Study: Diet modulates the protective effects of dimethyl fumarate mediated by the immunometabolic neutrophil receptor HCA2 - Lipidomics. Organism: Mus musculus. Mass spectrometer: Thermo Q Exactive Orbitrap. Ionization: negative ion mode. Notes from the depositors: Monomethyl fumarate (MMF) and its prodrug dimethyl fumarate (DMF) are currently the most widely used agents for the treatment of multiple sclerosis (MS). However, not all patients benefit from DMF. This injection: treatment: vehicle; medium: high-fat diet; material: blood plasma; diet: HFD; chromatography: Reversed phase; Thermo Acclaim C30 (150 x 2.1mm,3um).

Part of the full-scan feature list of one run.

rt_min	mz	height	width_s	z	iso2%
7.15	1054.516	5.8e4	19	-	-
7.15	1061.527	5.6e4	10	-	-
7.15	1235.477	5.5e4	17	-	-
7.15	898.521	5.0e4	8	-	-
7.15	1157.465	4.9e4	32	-	-
7.15	1211.434	4.7e4	10	-	-
7.15	1303.464	4.2e4	13	-	-
7.19	579.439	2.6e5	49	-	-
7.19	844.513	2.3e5	13	-	-
7.19	939.484	1.1e5	19	1	75
7.19	1235.687	9.7e4	8	-	-
7.19	1143.448	7.5e4	13	-	-
7.19	1034.487	6.6e4	13	-	-
7.19	966.501	5.9e4	13	-	-
7.19	1011.482	5.9e4	13	-	-
7.19	1042.477	5.8e4	15	-	-
7.19	943.499	5.6e4	19	1	-
7.19	647.428	5.1e4	8	-	-
7.19	783.403	4.5e4	8	-	-
7.19	715.415	4.4e4	17	-	-
7.19	1428.820	4.3e4	8	-	-
7.19	459.327	4.3e4	21	-	-
7.23	1167.702	5.0e5	10	1	23
7.23	1474.828	5.0e5	13	1	38
7.23	1151.707	4.2e5	12	1	29
7.23	748.514	2.4e5	19	1	-
7.23	794.500	1.7e5	13	-	-
7.23	1542.815	1.3e5	11	1	-
7.23	1219.693	8.1e4	9	1	-
7.23	1357.435	7.7e4	13	1	-
7.23	1635.050	5.0e4	8	-	-
7.23	782.497	4.3e4	15	-	-
7.23	678.471	4.2e4	8	-	-
7.25	738.508	5.3e5	14	1	-
7.25	866.517	4.2e5	14	1	17
7.25	934.506	3.2e5	14	1	18
7.25	1002.493	2.4e5	14	1	-
7.25	1070.480	1.8e5	14	1	-
7.25	1127.707	1.4e5	10	1	-
7.25	1138.468	1.3e5	19	1	-
7.25	1081.700	1.3e5	10	1	-
7.25	869.523	9.5e4	17	-	-
7.25	670.527	9.0e4	8	-	-
7.25	1274.443	6.1e4	12	-	-
7.29	1396.794	1.9e5	12	1	28
7.29	1206.456	1.0e5	10	-	-
7.29	1287.744	9.4e4	8	1	-
7.29	555.442	6.9e4	50	-	-
7.29	1342.433	4.5e4	9	-	-
7.29	1016.504	4.0e4	10	-	-
7.33	810.507	1.5e5	11	1	-
7.36	1282.484	2.4e5	14	1	29
7.36	1350.473	1.4e5	14	1	-
7.36	1136.481	1.0e5	14	1	-
7.36	831.502	8.7e4	11	1	-
7.36	1160.526	8.3e4	14	1	-
7.36	873.671	7.4e4	8	-	-
7.36	1711.086	6.5e4	11	1	-
7.36	1764.069	6.5e4	11	1	-
7.36	1628.086	6.4e4	14	-	-
7.36	1644.102	5.5e4	12	-	-
7.36	1140.494	4.6e4	8	-	-
7.39	1146.510	7.1e5	14	1	20
7.39	588.467	7.0e5	11	1	-
7.39	818.556	4.7e5	16	1	13
7.39	1214.498	4.1e5	14	1	27
7.39	1722.094	3.8e5	11	1	-
7.39	1772.111	2.9e5	8	1	46
7.39	888.577	2.2e5	14	1	-
7.39	864.532	2.2e5	16	1	-
7.39	760.492	1.9e5	16	1	-
7.39	1840.096	1.8e5	11	1	-
7.39	918.587	1.7e5	11	1	-
7.39	1000.506	1.7e5	16	1	-
7.39	932.519	1.6e5	14	1	-
7.39	1909.089	1.5e5	8	-	-
7.39	1068.492	1.4e5	14	1	-
7.39	821.580	1.4e5	10	-	-
7.39	868.571	1.4e5	14	-	-
7.39	720.443	1.4e5	16	1	-
7.39	1994.042	1.4e5	11	1	-
7.39	891.550	1.3e5	14	-	-
7.39	1418.459	1.2e5	11	1	-
7.39	1092.537	1.1e5	11	1	-
7.39	778.514	1.1e5	8	1	-
7.39	1976.062	1.1e5	10	1	-
7.39	1024.551	1.1e5	11	1	-
7.39	1204.468	9.2e4	14	1	-
7.39	1696.079	9.1e4	16	-	-
7.39	1095.509	8.5e4	11	-	-
7.39	1042.524	8.3e4	14	-	-
7.39	1027.524	8.1e4	11	-	-
7.39	1122.550	7.8e4	11	1	-
7.39	1022.489	7.7e4	14	-	-
7.39	1054.562	7.5e4	8	-	-
7.39	1368.443	7.3e4	14	-	-
7.39	1486.444	7.2e4	11	-	-
7.39	959.537	7.1e4	11	-	-
7.39	856.419	7.1e4	8	-	-
7.39	886.543	7.0e4	14	-	-
7.39	1191.536	6.5e4	11	-	-
7.39	1228.511	6.4e4	8	-	-
7.39	1779.068	6.4e4	11	1	-
7.39	1436.432	6.1e4	18	-	-
7.39	1272.456	6.0e4	11	-	-
7.39	986.576	5.8e4	8	-	-
7.39	2081.005	5.6e4	11	-	-
7.39	1296.500	5.1e4	11	-	-
7.39	1797.044	4.9e4	22	-	-
7.39	1594.078	4.4e4	8	-	-
7.39	1918.027	4.4e4	11	-	-
7.39	367.358	4.3e4	8	-	-
7.43	1096.494	4.8e5	16	1	20
7.43	1654.107	3.4e5	11	1	-
7.43	1740.066	2.7e5	13	1	-
7.43	1790.083	2.5e5	11	1	-
7.43	1858.068	2.4e5	14	1	-
7.43	1218.745	2.2e5	10	1	-
7.43	1704.122	2.0e5	11	1	93
7.43	1808.051	2.0e5	13	1	-
7.43	1926.055	1.5e5	16	1	-
7.43	1460.824	1.4e5	10	1	-
7.43	1300.457	1.3e5	16	1	-
7.43	580.443	9.6e4	43	-	-
7.43	769.503	8.9e4	13	-	-
7.43	956.564	8.8e4	11	1	-
7.43	788.431	8.7e4	11	-	-
7.43	1086.467	8.5e4	13	1	84
7.43	362.166	8.3e4	21	-	-
7.43	2062.023	7.7e4	10	1	-
7.43	924.406	4.7e4	8	-	-
7.47	1028.507	7.1e5	16	1	18
7.47	910.504	4.4e5	13	1	-
7.47	771.566	4.3e5	16	1	-
7.47	978.491	3.5e5	13	1	-
7.47	1604.090	3.1e5	13	1	-
7.47	1672.076	2.9e5	13	1	-
7.47	1164.482	2.6e5	16	1	-
7.47	1622.061	1.9e5	13	1	-
7.47	1554.073	1.8e5	13	1	-
7.47	838.559	1.7e5	26	1	-
7.47	1232.469	1.7e5	16	1	-
7.47	1876.039	1.5e5	13	1	-
7.47	1182.455	1.4e5	10	-	-
7.47	870.586	1.4e5	17	1	-
7.47	770.500	1.3e5	13	-	-
7.47	1944.028	1.3e5	10	1	-
7.47	711.545	1.3e5	22	-	-
7.47	1690.047	1.2e5	10	1	-
7.47	1422.810	1.2e5	10	1	-
7.47	1018.486	1.2e5	10	-	-
7.47	1758.041	1.1e5	10	1	-
7.47	1826.028	8.5e4	13	-	-
7.47	2012.012	7.9e4	20	1	-
7.47	786.529	7.9e4	10	-	-
7.47	1916.032	7.1e4	11	-	-
7.47	974.535	7.0e4	14	1	-
7.47	1178.497	6.8e4	14	-	-
7.47	1156.461	6.8e4	11	-	-
7.47	1110.510	6.7e4	14	-	-
7.47	1662.067	6.6e4	22	-	-
7.47	1154.461	6.3e4	14	-	-
7.47	1646.071	6.0e4	11	-	-
7.47	1226.454	5.2e4	16	-	-
7.52	820.514	6.9e5	13	1	-
7.52	1541.816	3.4e5	10	1	-
7.52	901.544	2.9e5	10	1	-
7.52	1046.478	2.6e5	13	1	-
7.52	1114.466	2.0e5	13	-	-
7.52	869.576	7.5e4	23	-	-
7.52	906.548	7.2e4	14	-	-
7.52	1729.054	6.1e4	21	1	-
7.52	1020.482	5.6e4	23	-	-
7.57	1988.018	7.1e4	18	-	-
7.60	1004.507	6.5e5	21	1	24
7.60	1072.493	4.4e5	18	-	-
7.60	1580.088	2.9e5	18	1	-
7.60	1766.079	2.2e5	14	-	-
7.60	1140.481	2.0e5	21	1	-
7.60	1716.071	1.6e5	14	1	-
7.60	915.587	9.6e4	12	-	-
7.60	1074.499	9.5e4	18	-	-
7.60	1834.065	9.2e4	22	-	-
7.65	1271.747	7.0e5	12	1	-
7.65	765.576	6.7e5	18	1	-
7.65	1624.077	4.3e5	18	1	94
7.65	1489.095	3.4e5	12	-	-
7.65	1630.103	3.2e5	15	1	-
7.65	1648.081	2.9e5	18	1	-
7.65	795.519	2.6e5	21	-	-
7.65	907.535	2.6e5	11	-	-
7.65	1760.053	2.5e5	18	1	55
7.65	1698.092	2.4e5	18	1	-
7.65	844.571	2.2e5	21	1	-
7.65	2634.589	1.9e5	13	-	-
7.65	2565.602	1.7e5	13	1	106
7.65	1598.067	1.6e5	15	-	-
7.65	1225.740	1.4e5	12	-	-
7.65	1852.049	1.1e5	22	-	-
7.65	1734.052	1.0e5	22	-	-
7.65	533.457	1.0e5	11	-	-
7.70	736.492	7.2e5	18	-	-
7.70	1556.088	6.4e5	18	1	76
7.70	840.531	6.1e5	16	1	-
7.70	1860.079	5.6e5	13	1	-
7.70	1539.110	5.5e5	9	-	-
7.70	894.586	5.2e5	13	1	-
7.70	2413.657	5.2e5	13	1	-
7.70	1122.510	4.7e5	18	1	-
7.70	2479.641	4.5e5	13	1	-
7.70	361.163	4.2e5	83	-	-
7.70	2430.629	3.8e5	13	-	-
7.70	2549.631	3.6e5	19	-	-
7.70	814.562	3.5e5	16	-	-
7.70	867.550	3.1e5	13	-	-
7.70	2599.641	3.0e5	20	-	-
7.70	932.564	2.9e5	16	1	-
7.70	2597.630	2.4e5	22	-	-
7.70	581.455	2.4e5	26	-	-
7.70	976.505	1.7e5	18	1	-
7.70	2361.639	1.6e5	13	1	-
7.70	2752.564	1.5e5	13	-	-
7.70	745.503	1.3e5	18	-	-
7.70	2589.596	1.3e5	17	-	-
7.70	1003.524	1.2e5	16	-	-
7.70	1783.068	1.2e5	15	1	-
7.70	996.486	1.0e5	18	-	-
7.76	1810.066	6.9e5	16	1	-
7.76	850.493	4.7e5	13	-	-
7.76	1928.065	3.6e5	10	1	-
7.76	2547.626	3.5e5	16	-	-
7.76	2463.668	3.4e5	20	-	-
7.76	1692.066	3.4e5	21	1	-
7.76	2617.614	3.0e5	16	1	-
7.76	800.467	2.9e5	15	-	-
7.76	2461.668	2.9e5	20	-	-
7.76	1879.054	2.7e5	15	-	-
7.76	2529.647	2.6e5	22	1	-
7.76	1190.496	2.5e5	18	-	-
7.76	2666.616	2.4e5	20	-	-
7.76	2497.609	2.3e5	19	1	78
7.76	2685.591	2.0e5	26	-	-
7.76	800.483	1.6e5	15	-	-
7.76	1000.551	1.6e5	13	-	-
7.76	909.524	1.5e5	21	-	-
7.76	1828.040	1.4e5	21	1	-
7.76	1068.538	1.4e5	13	-	-
7.76	1946.042	1.3e5	13	1	-
7.76	807.503	1.3e5	16	-	-
7.76	1044.494	1.2e5	13	1	-
7.76	1854.055	1.1e5	21	-	-
7.76	1896.033	1.1e5	18	-	-
7.76	2687.580	1.1e5	23	-	-
7.76	2636.596	1.0e5	22	-	-
7.76	2703.578	1.0e5	27	-	-
7.76	1996.048	9.5e4	28	-	-
7.82	1613.062	7.3e5	9	1	-
7.82	1799.052	4.9e5	13	1	-
7.82	405.189	1.3e5	63	-	-
7.82	2624.588	1.3e5	20	1	-
7.87	703.539	5.2e5	13	-	-
7.87	1718.065	4.2e5	19	-	-
7.87	771.518	3.7e5	20	1	-
7.87	1652.097	2.9e5	23	-	-
7.87	862.562	2.7e5	16	1	-
7.87	2520.586	2.1e5	13	1	84
7.87	2693.576	2.0e5	29	1	-
7.87	1786.073	1.7e5	23	-	-
7.87	2615.580	1.4e5	26	-	-
7.87	2512.617	1.3e5	20	-	-
7.87	2591.594	1.2e5	29	1	-
7.87	2717.568	1.0e5	31	1	-
7.92	1700.110	5.5e5	16	1	64
7.92	1775.052	5.1e5	12	-	-
7.92	1650.094	4.6e5	16	-	-
7.92	2420.628	3.8e5	12	1	-
7.92	2488.612	3.5e5	12	1	-
7.92	1843.038	2.8e5	16	1	-
7.92	826.667	2.5e5	17	-	-
7.92	2556.605	2.4e5	12	1	97
7.92	782.535	2.4e5	13	-	-
7.92	2662.615	2.4e5	23	1	46
7.92	2500.619	2.1e5	23	1	-
7.92	2433.641	1.4e5	16	-	-
7.92	2686.604	1.4e5	22	-	-
7.92	2542.625	1.3e5	19	-	-
7.92	2610.607	1.2e5	26	-	-
7.92	1044.540	8.9e4	25	-	-
7.97	816.531	7.3e5	13	1	38
7.97	870.586	7.1e5	17	1	-
7.97	1812.083	6.7e5	19	1	58
7.97	2446.641	5.6e5	13	1	-
7.97	2525.633	5.0e5	13	1	-
7.97	1768.092	4.4e5	19	1	55
7.97	2514.627	4.0e5	13	1	-
7.97	843.550	3.9e5	17	1	-
7.97	712.494	3.5e5	13	1	-
7.97	908.563	3.4e5	17	-	-
7.97	1880.069	3.0e5	22	1	56
7.97	2550.635	3.0e5	26	1	-
7.97	1690.105	2.8e5	17	-	-
7.97	2593.624	2.7e5	13	1	91
7.97	2483.663	2.7e5	12	-	-
7.97	2415.677	2.1e5	20	-	-
7.97	2573.604	2.1e5	16	-	-
7.97	2652.600	2.1e5	20	1	-
7.97	2650.593	1.8e5	26	-	-
7.97	1598.095	1.8e5	14	1	-
7.97	2607.594	1.5e5	26	1	-
7.97	2602.610	1.1e5	26	-	-
7.97	2642.599	1.1e5	39	1	-
7.97	1006.562	9.5e4	14	-	-
7.97	2635.591	8.9e4	44	-	-
7.97	979.521	7.4e4	22	-	-
8.02	1019.510	5.8e5	16	1	20
8.02	1801.067	5.2e5	17	1	67
8.02	752.524	4.4e5	14	-	-
8.02	1682.140	3.2e5	14	-	-
8.02	968.562	3.1e5	16	1	-
8.02	1869.052	2.5e5	19	1	66
8.02	1595.108	2.4e5	14	-	-
8.02	2582.614	2.3e5	19	1	-
8.02	830.497	2.2e5	13	-	-
8.02	880.532	1.9e5	13	-	-
8.02	717.520	1.8e5	14	-	-
8.02	821.581	1.7e5	13	-	-
8.02	2523.604	1.6e5	32	-	-
8.02	976.551	1.5e5	23	-	-
8.02	1948.052	1.5e5	38	1	-
8.02	1757.085	1.4e5	27	1	-
8.02	1662.091	1.3e5	26	-	-
8.02	938.574	1.3e5	19	-	-
8.02	2590.593	1.2e5	41	-	-
8.02	898.488	8.3e4	16	-	-
8.09	969.494	6.1e5	10	-	-
8.09	1098.511	5.1e5	29	1	23
8.09	1683.057	3.7e5	28	1	-
8.09	1166.499	3.1e5	19	1	-
8.09	1087.496	3.0e5	13	1	-
8.09	1037.482	2.8e5	14	-	-
8.09	1751.039	2.6e5	28	1	74
8.09	1155.485	1.7e5	13	-	-
8.09	1819.033	1.5e5	28	1	-
8.09	1888.027	1.4e5	16	-	-
8.09	1937.043	1.0e5	14	1	-
8.14	716.569	7.3e5	14	-	-
8.14	762.574	4.6e5	14	-	-
8.14	823.598	2.7e5	16	-	-
8.14	778.541	2.0e5	16	-	-
8.14	926.592	1.1e5	12	-	-
8.19	1542.829	5.1e5	12	1	-
8.19	995.511	5.1e5	12	-	-
8.19	804.520	2.2e5	12	1	-
8.19	906.548	1.6e5	16	-	-
8.19	1643.100	1.3e5	35	-	-
8.24	1004.508	5.4e5	12	1	-
8.24	784.551	3.9e5	15	1	-
8.24	909.552	3.4e5	12	-	-
8.24	1072.496	3.1e5	12	-	-
8.24	1846.052	1.1e5	22	-	-
8.24	758.535	9.6e4	12	-	-
8.29	856.533	6.3e5	12	-	-
8.29	806.496	5.5e5	12	-	-
8.29	769.503	3.0e5	16	-	-
8.29	1080.538	2.3e5	9	-	-
8.29	1638.096	1.3e5	19	-	-
8.35	846.530	6.2e5	16	1	-
8.35	1054.523	5.1e5	25	1	41
8.35	789.590	3.6e5	10	-	-
8.35	1122.510	2.6e5	25	1	-
8.35	1571.106	2.1e5	19	1	-
8.35	882.548	1.5e5	19	-	-
8.40	1634.125	5.9e5	17	-	-
8.40	1606.102	5.8e5	13	1	-
8.40	1529.126	5.4e5	13	1	81
8.40	770.511	4.7e5	15	-	-
8.40	1503.111	4.1e5	13	1	-
8.40	1757.088	3.6e5	23	1	68
8.40	932.564	3.3e5	17	1	-
8.40	755.543	3.1e5	26	-	-
8.40	1597.116	3.0e5	17	1	-
8.40	810.566	2.9e5	15	-	-
8.40	1674.096	2.5e5	15	-	-
8.40	2403.668	2.4e5	13	-	-
8.40	1594.100	2.3e5	13	1	-
8.40	1545.089	2.2e5	15	1	-
8.40	602.483	2.0e5	19	-	-
8.40	908.518	1.8e5	19	-	-
8.40	2508.663	1.4e5	23	-	-
8.45	840.533	7.1e5	17	1	63
8.45	894.587	6.7e5	13	1	-
8.45	688.493	6.0e5	13	-	-
8.45	1792.091	5.9e5	13	1	69
8.45	1586.106	5.4e5	17	-	-
8.45	737.539	4.9e5	17	1	-
8.45	2494.657	4.3e5	13	1	-
8.45	791.591	4.3e5	17	-	-
8.45	2529.650	4.1e5	23	1	-
8.45	867.549	2.9e5	23	-	-
8.45	1620.119	2.8e5	17	-	-
